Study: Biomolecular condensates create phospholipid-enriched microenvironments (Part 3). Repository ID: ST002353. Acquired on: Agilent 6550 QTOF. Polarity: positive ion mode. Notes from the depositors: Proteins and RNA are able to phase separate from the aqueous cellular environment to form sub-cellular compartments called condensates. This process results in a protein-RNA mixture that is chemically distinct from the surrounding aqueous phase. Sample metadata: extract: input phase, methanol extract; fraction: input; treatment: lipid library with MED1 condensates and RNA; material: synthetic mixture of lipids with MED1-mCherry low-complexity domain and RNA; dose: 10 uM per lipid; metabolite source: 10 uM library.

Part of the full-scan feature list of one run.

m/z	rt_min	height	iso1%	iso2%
239.161	10.02	6.6e3	-	-
276.268	10.02	6.1e3	-	-
276.195	10.02	5.8e3	-	-
478.390	10.04	2.3e4	35	-
124.077	10.04	2.1e4	-	-
185.092	10.04	1.7e4	-	-
495.417	10.04	1.5e4	-	-
213.185	10.04	1.5e4	-	-
258.242	10.04	1.5e4	-	-
922.010	10.04	1.4e4	-	-
301.215	10.04	1.3e4	-	-
261.109	10.04	1.2e4	-	-
462.392	10.04	1.0e4	-	-
439.389	10.04	9.1e3	-	-
283.264	10.04	7.8e3	-	-
328.283	10.04	7.6e3	-	-
865.644	10.04	7.4e3	-	-
222.148	10.04	7.2e3	-	-
350.242	10.04	7.1e3	-	-
399.250	10.04	6.9e3	-	-
413.370	10.04	6.9e3	-	-
277.253	10.04	6.9e3	-	-
250.218	10.04	6.8e3	-	-
349.303	10.04	6.3e3	-	-
427.386	10.04	6.2e3	-	-
283.226	10.04	6.0e3	-	-
528.369	10.04	5.7e3	-	-
379.183	10.04	5.6e3	-	-
203.148	10.04	5.6e3	-	-
286.239	10.04	5.4e3	-	-
395.312	10.04	5.3e3	-	-
197.154	10.04	5.2e3	-	-
384.339	10.04	4.9e3	-	-
229.180	10.04	4.8e3	-	-
510.418	10.04	4.7e3	-	-
309.044	10.05	2.0e4	-	-
227.201	10.05	1.4e4	-	-
285.217	10.05	1.4e4	-	-
200.237	10.05	1.3e4	-	-
209.195	10.05	1.3e4	-	-
185.154	10.05	1.2e4	-	-
209.158	10.05	1.2e4	-	-
264.090	10.05	1.2e4	-	-
331.099	10.05	9.6e3	-	-
170.118	10.05	9.4e3	-	-
471.182	10.05	8.8e3	-	-
833.656	10.05	8.8e3	62	-
313.274	10.05	8.7e3	-	-
285.243	10.05	8.5e3	-	-
345.238	10.05	8.4e3	-	-
351.014	10.05	8.0e3	-	-
239.166	10.05	7.9e3	-	-
539.444	10.05	7.8e3	-	-
161.096	10.05	6.9e3	-	-
208.134	10.05	6.9e3	-	-
242.176	10.05	6.7e3	-	-
191.104	10.05	6.1e3	-	-
401.337	10.05	5.5e3	-	-
169.094	10.05	5.2e3	-	-
119.089	10.05	5.0e3	-	-
323.136	10.05	4.5e3	-	-
262.181	10.07	2.4e4	-	-
482.308	10.07	1.7e4	53	-
317.057	10.07	1.4e4	-	-
312.226	10.07	1.1e4	-	-
441.369	10.07	9.9e3	-	-
946.579	10.07	9.8e3	52	-
387.285	10.07	9.5e3	-	-
299.258	10.07	9.4e3	-	-
415.316	10.07	9.0e3	-	-
214.216	10.07	8.8e3	-	-
355.253	10.07	7.6e3	-	-
257.185	10.07	7.5e3	-	-
257.211	10.07	6.7e3	-	-
341.240	10.07	6.6e3	-	-
252.160	10.07	6.0e3	-	-
429.368	10.07	5.2e3	-	-
464.374	10.07	5.1e3	-	-
262.252	10.07	4.8e3	-	-
366.238	10.07	4.7e3	-	-
214.180	10.08	2.7e4	-	-
398.363	10.08	2.2e4	-	-
224.129	10.08	2.2e4	-	-
342.373	10.08	1.9e4	-	-
370.260	10.08	1.9e4	-	-
237.222	10.08	1.8e4	-	-
327.265	10.08	1.8e4	-	-
302.305	10.08	1.5e4	-	-
311.199	10.08	1.5e4	-	-
773.587	10.08	1.5e4	60	-
399.322	10.08	1.5e4	-	-
340.393	10.08	1.4e4	-	-
60.062	10.08	1.3e4	-	-
214.144	10.08	1.2e4	-	-
583.105	10.08	1.1e4	-	-
264.196	10.08	1.1e4	-	-
722.510	10.08	1.1e4	-	-
321.315	10.08	1.1e4	-	-
399.360	10.08	1.0e4	-	-
373.270	10.08	9.8e3	-	-
